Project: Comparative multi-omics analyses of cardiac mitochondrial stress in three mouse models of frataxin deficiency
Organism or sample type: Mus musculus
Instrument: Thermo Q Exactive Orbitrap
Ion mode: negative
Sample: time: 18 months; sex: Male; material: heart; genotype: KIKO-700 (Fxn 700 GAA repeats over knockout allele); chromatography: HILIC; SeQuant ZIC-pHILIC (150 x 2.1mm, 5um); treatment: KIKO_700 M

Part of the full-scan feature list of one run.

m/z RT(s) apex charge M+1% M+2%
272.007 656 5.4e4 - - -
168.914 656 5.2e4 - - -
339.063 656 4.8e4 - - -
190.036 656 4.6e4 - - -
246.057 656 4.6e4 - - -
404.104 656 4.5e4 - - -
357.142 656 4.0e4 - - -
130.015 656 3.8e4 - - -
115.999 656 3.7e4 - - -
300.120 656 3.4e4 - - -
353.048 656 3.0e4 - - -
96.922 656 2.6e4 - - -
209.067 656 2.6e4 - - -
324.123 656 2.4e4 - - -
149.988 656 2.1e4 - - -
72.009 657 7.4e4 - - -
299.103 657 5.2e4 - - -
135.945 657 5.0e4 - - -
140.012 657 4.6e4 - - -
302.055 657 4.5e4 - - -
330.131 657 4.1e4 - - -
263.035 657 4.0e4 - - -
327.087 657 3.1e4 - - -
198.008 657 2.9e4 - - -
118.969 657 2.7e4 - - -
239.140 657 2.6e4 - - -
162.077 657 2.4e4 - - -
256.013 658 1.1e5 - - -
212.062 658 9.7e4 - - -
493.052 658 4.5e4 - - -
134.865 658 4.4e4 - - -
179.020 658 3.8e4 - - -
176.981 658 3.8e4 - - -
200.056 658 3.5e4 - - -
216.088 658 3.4e4 - - -
97.973 658 3.4e4 - - -
113.061 658 2.8e4 - - -
184.986 658 2.5e4 - - -
214.996 659 1.4e5 - - -
281.027 659 1.0e5 - - -
204.034 659 7.6e4 - - -
686.098 659 4.9e4 - - -
202.072 659 3.7e4 - - -
100.961 659 3.2e4 - - -
193.035 659 2.7e4 - - -
305.064 659 2.6e4 - - -
204.999 659 2.2e4 - - -
688.172 661 9.8e4 - - -
553.128 661 8.8e4 - - -
406.011 661 7.5e4 - - -
409.051 661 5.9e4 - - -
384.030 661 3.7e4 - - -
272.944 661 3.4e4 - - -
112.055 661 3.4e4 - - -
332.059 661 2.9e4 - - -
301.033 661 2.6e4 - - -
753.085 662 6.5e4 - - -
436.051 662 2.9e4 - - -
443.039 662 2.9e4 - - -
163.051 662 2.1e4 - - -
382.033 663 1.1e5 - - -
272.045 663 1.0e5 - - -
556.093 663 9.0e4 - - -
664.059 663 3.7e4 - - -
250.093 663 2.3e4 - - -
158.046 664 7.6e4 - - -
78.957 664 7.0e4 - - -
190.014 664 4.5e4 - - -
542.114 664 4.0e4 - - -
346.096 664 3.7e4 - - -
187.097 664 3.6e4 - - -
508.072 664 2.2e4 - - -
356.104 665 5.4e4 - - -
163.004 665 3.1e4 - - -
180.041 665 3.1e4 - - -
253.093 665 2.9e4 - - -
175.051 665 2.1e4 - - -
78.958 667 1.2e5 - - -
444.033 667 1.1e5 - - -
73.793 667 9.2e4 - - -
218.035 667 8.9e4 - - -
77.015 667 8.1e4 - - -
539.086 667 6.5e4 - - -
220.032 667 4.0e4 - - -
178.051 667 3.4e4 - - -
77.128 667 3.3e4 - - -
175.085 667 2.4e4 - - -
166.054 667 2.0e4 - - -
249.055 668 6.4e4 - - -
257.176 668 3.9e4 - - -
173.082 668 3.5e4 - - -
169.050 668 2.7e4 - - -
218.006 668 2.7e4 - - -
596.117 668 2.7e4 - - -
633.123 669 9.6e4 1 22 -
115.076 669 4.9e4 - - -
78.959 669 4.1e4 - - -
495.044 669 2.3e4 - - -
368.038 669 2.1e4 - - -
191.046 669 1.9e4 - - -
144.038 669 1.5e4 - - -
153.055 669 1.4e4 - - -
876.184 670 6.7e4 1 35 -
150.019 670 6.5e4 - - -
346.220 670 5.6e4 - - -
401.130 670 4.6e4 - - -
504.045 670 3.6e4 - - -
157.062 670 3.5e4 - - -
196.061 670 2.3e4 - - -
138.028 670 1.8e4 - - -
126.056 671 2.8e4 - - -
96.020 671 2.0e4 - - -
188.035 671 1.6e4 - - -
341.109 673 8.0e4 - - -
332.045 673 4.3e4 - - -
121.041 673 3.5e4 - - -
228.064 673 3.2e4 - - -
297.022 673 3.2e4 - - -
129.970 673 2.4e4 - - -
169.025 673 1.9e4 - - -
388.001 673 1.7e4 - - -
112.988 673 1.6e4 - - -
157.033 673 1.4e4 - - -
377.113 674 8.3e4 1 18 -
202.026 674 3.1e4 - - -
72.574 675 5.4e4 - - -
174.992 675 4.2e4 - - -
191.035 675 1.7e4 - - -
144.045 675 1.6e4 - - -
110.001 675 1.5e4 - - -
208.054 675 1.5e4 - - -
135.050 676 8.9e4 - - -
836.204 676 5.5e4 - - -
243.098 676 5.3e4 - - -
139.004 676 4.4e4 - - -
288.066 676 4.4e4 - - -
72.573 676 2.4e4 - - -
318.076 676 2.1e4 - - -
285.022 676 1.6e4 - - -
489.143 677 7.4e4 - - -
671.156 677 6.4e4 1 30 -
960.221 677 4.9e4 - - -
796.226 677 3.3e4 - - -
163.061 677 2.0e4 - - -
185.118 677 1.9e4 - - -
131.054 677 1.9e4 - - -
190.051 677 1.8e4 - - -
272.089 679 1.1e5 - - -
675.121 679 9.6e4 1 34 -
498.103 679 7.1e4 - - -
87.020 679 7.0e4 - - -
76.521 679 5.3e4 - - -
593.144 679 4.9e4 - - -
982.203 679 4.4e4 - - -
134.025 679 3.9e4 - - -
404.055 679 3.8e4 - - -
404.043 679 1.9e4 - - -
114.030 679 1.6e4 - - -
631.177 680 8.7e4 - - -
406.002 680 6.0e4 - - -
177.030 680 4.0e4 - - -
169.087 680 2.1e4 - - -
148.015 680 2.0e4 - - -
306.062 681 1.1e5 - - -
321.087 681 5.4e4 - - -
127.998 681 4.2e4 - - -
150.001 681 3.7e4 - - -
305.936 681 3.4e4 - - -
185.082 681 3.4e4 - - -
309.084 681 3.2e4 - - -
403.060 681 2.3e4 - - -
136.991 681 2.1e4 - - -
266.089 681 2.1e4 - - -
145.041 681 1.8e4 - - -
109.000 681 1.8e4 - - -
334.125 681 1.6e4 - - -
187.072 681 1.2e4 - - -
356.059 682 1.0e5 - - -
128.018 682 2.3e4 - - -
182.009 682 2.0e4 - - -
558.064 682 1.9e4 - - -
119.025 682 1.8e4 - - -
193.062 682 1.7e4 - - -
97.029 682 1.5e4 - - -
137.940 682 1.4e4 - - -
135.056 682 1.3e4 - - -
174.017 684 9.8e4 - - -
123.902 684 6.2e4 - - -
204.004 684 3.1e4 - - -
146.013 684 2.8e4 - - -
112.023 684 2.5e4 - - -
139.023 684 2.3e4 - - -
254.015 684 2.2e4 - - -
208.061 684 1.5e4 - - -
426.035 684 1.4e4 - - -
87.045 685 6.5e4 - - -
488.162 685 4.7e4 - - -
491.077 685 2.7e4 - - -
697.102 685 2.2e4 - - -
243.062 685 1.9e4 - - -
146.035 686 1.2e5 - - -
475.112 686 8.5e4 - - -
146.028 686 7.6e4 - - -
267.065 686 6.2e4 - - -
268.086 686 5.2e4 - - -
194.906 686 3.9e4 - - -
329.112 686 3.8e4 - - -
343.126 686 2.6e4 - - -
231.023 686 2.2e4 - - -
493.109 687 1.4e5 1 20 -
503.112 687 9.8e4 - - -
497.094 687 8.1e4 - - -
413.080 687 7.1e4 - - -
338.066 687 5.1e4 - - -
423.030 687 4.7e4 - - -
179.035 687 4.7e4 - - -
335.065 687 4.1e4 - - -
139.051 687 4.1e4 - - -
141.056 687 3.1e4 - - -
247.093 687 2.9e4 - - -
95.976 687 2.3e4 - - -
493.127 687 1.9e4 - - -
304.079 688 8.0e4 - - -
145.805 688 6.9e4 - - -
157.050 688 6.6e4 - - -
138.031 688 6.1e4 - - -
146.289 688 5.3e4 - - -
162.031 688 3.3e4 - - -
169.062 688 3.3e4 - - -
193.035 688 3.2e4 - - -
246.971 688 2.6e4 - - -
204.030 688 2.4e4 - - -
239.140 688 2.4e4 - - -
515.091 690 1.3e5 1 11 -
244.014 690 9.0e4 - - -
128.030 690 7.9e4 - - -
165.030 690 5.0e4 - - -
152.002 690 3.7e4 - - -
478.099 690 3.2e4 - - -
116.934 690 3.2e4 - - -
136.015 690 2.6e4 - - -
194.046 690 2.5e4 - - -
134.049 690 2.0e4 - - -
164.035 691 7.6e4 - - -
331.055 691 4.6e4 - - -
145.618 691 4.5e4 - - -
146.475 691 3.7e4 - - -
343.091 691 3.6e4 - - -
126.003 691 3.1e4 - - -
185.057 691 3.0e4 - - -
211.001 691 2.9e4 - - -
537.072 691 2.7e4 - - -
337.051 691 2.6e4 - - -
117.075 691 2.6e4 - - -
136.991 691 2.5e4 - - -
173.057 691 2.2e4 - - -
125.011 691 1.2e4 - - -
183.971 692 1.2e5 - - -
244.022 692 1.1e5 - - -
135.031 692 9.1e4 - - -
134.000 692 7.5e4 - - -
704.109 692 7.0e4 - - -
317.057 692 6.2e4 - - -
308.098 692 6.1e4 - - -
266.005 692 5.1e4 - - -
100.040 692 4.5e4 - - -
228.036 692 4.3e4 - - -
129.032 692 4.1e4 - - -
293.042 692 4.1e4 - - -
101.036 692 3.5e4 - - -
138.982 692 3.4e4 - - -
151.026 692 3.1e4 - - -
484.116 692 3.0e4 - - -
227.960 692 2.8e4 - - -
151.998 692 2.8e4 - - -
155.010 692 2.7e4 - - -
500.081 692 2.4e4 - - -
650.214 692 2.4e4 - - -
181.025 692 2.2e4 - - -
190.051 692 2.1e4 - - -
353.037 692 1.9e4 - - -
201.981 693 7.2e4 - - -
99.045 693 3.7e4 - - -
353.028 693 3.3e4 - - -
359.045 693 3.3e4 - - -
486.092 693 2.7e4 - - -
125.047 693 2.6e4 - - -
215.960 693 2.4e4 - - -
146.026 694 1.2e5 - - -
416.141 694 9.0e4 - - -
166.018 694 8.0e4 - - -
315.069 694 7.3e4 - - -
146.065 694 4.4e4 - - -
173.045 694 3.3e4 - - -
172.061 694 3.1e4 - - -
280.103 694 2.7e4 - - -
203.067 694 2.3e4 - - -
127.076 694 1.8e4 - - -
160.061 696 1.1e5 - - -
106.005 696 1.0e5 - - -
132.024 696 9.4e4 - - -
128.031 696 8.1e4 - - -
302.055 696 6.9e4 - - -
788.088 696 6.3e4 - - -
141.019 696 5.2e4 - - -
99.020 696 4.8e4 - - -
337.078 696 3.3e4 - - -
232.082 696 3.2e4 - - -
220.028 696 2.7e4 - - -
278.034 696 2.6e4 - - -
111.045 696 2.4e4 - - -
160.040 696 2.3e4 - - -
137.011 696 2.2e4 - - -
191.010 696 2.1e4 - - -
137.940 696 2.0e4 - - -
107.996 697 1.2e5 - - -
102.028 697 3.6e4 - - -
172.098 697 2.2e4 - - -
144.038 697 2.0e4 - - -
129.970 697 1.6e4 - - -
323.047 698 6.6e4 - - -
626.603 698 4.3e4 - - -
161.009 698 3.7e4 - - -
100.961 698 3.3e4 - - -
118.041 698 2.8e4 - - -
114.003 698 2.5e4 - - -
97.029 698 1.8e4 - - -
135.056 698 1.8e4 - - -
277.144 698 1.7e4 - - -
154.026 699 3.9e4 - - -
149.024 699 3.6e4 - - -
259.057 699 3.4e4 - - -
269.088 699 2.7e4 - - -
523.076 699 2.6e4 - - -
180.066 699 2.5e4 - - -
137.967 699 2.2e4 - - -
120.035 699 2.1e4 - - -
239.140 699 1.8e4 - - -
487.100 701 1.3e5 1 21 -
161.035 701 6.8e4 - - -
456.085 701 4.0e4 - - -
450.068 701 3.0e4 - - -
557.080 701 2.5e4 - - -
834.162 701 2.1e4 - - -
156.001 701 2.1e4 - - -
111.028 701 2.1e4 - - -
181.051 701 1.8e4 - - -
96.020 701 1.7e4 - - -
251.052 702 1.3e5 - - -
642.119 702 7.0e4 - - -
289.026 702 6.6e4 - - -
479.093 702 6.5e4 - - -
402.125 702 6.0e4 - - -
230.007 702 4.3e4 - - -
428.026 702 2.5e4 - - -
461.096 702 2.3e4 - - -
97.041 702 1.6e4 - - -
115.921 703 8.5e4 - - -
501.075 703 7.5e4 - - -
167.046 703 5.1e4 - - -
122.033 703 4.1e4 - - -
661.127 703 3.6e4 - - -
131.823 703 3.1e4 - - -
132.239 703 2.7e4 - - -
164.994 703 2.6e4 - - -
148.015 703 2.5e4 - - -
131.054 703 1.9e4 - - -
182.009 703 1.9e4 - - -
231.955 704 1.3e5 - - -
71.014 704 7.2e4 - - -
128.031 704 7.1e4 - - -
303.014 704 2.7e4 - - -
122.976 704 2.7e4 - - -
118.005 704 2.2e4 - - -
114.030 704 2.0e4 - - -
247.971 704 1.9e4 - - -
139.023 704 1.9e4 - - -
444.045 704 1.9e4 - - -
442.069 706 1.4e5 - - -
124.004 706 1.2e5 - - -
110.985 706 9.5e4 - - -
436.052 706 6.2e4 - - -
265.068 706 5.6e4 - - -
464.051 706 4.6e4 - - -
303.024 706 3.8e4 - - -
279.027 706 3.6e4 - - -
115.023 706 2.5e4 - - -
483.078 706 1.9e4 - - -
256.236 706 1.9e4 - - -
112.012 706 1.7e4 - - -
134.894 707 9.1e4 - - -
143.976 707 8.1e4 - - -
128.031 707 6.7e4 - - -
133.036 707 6.5e4 - - -
131.046 707 5.1e4 - - -
636.198 707 3.6e4 - - -
168.005 707 2.6e4 - - -
217.083 707 2.1e4 - - -
192.030 708 2.6e4 - - -
309.019 708 2.4e4 - - -
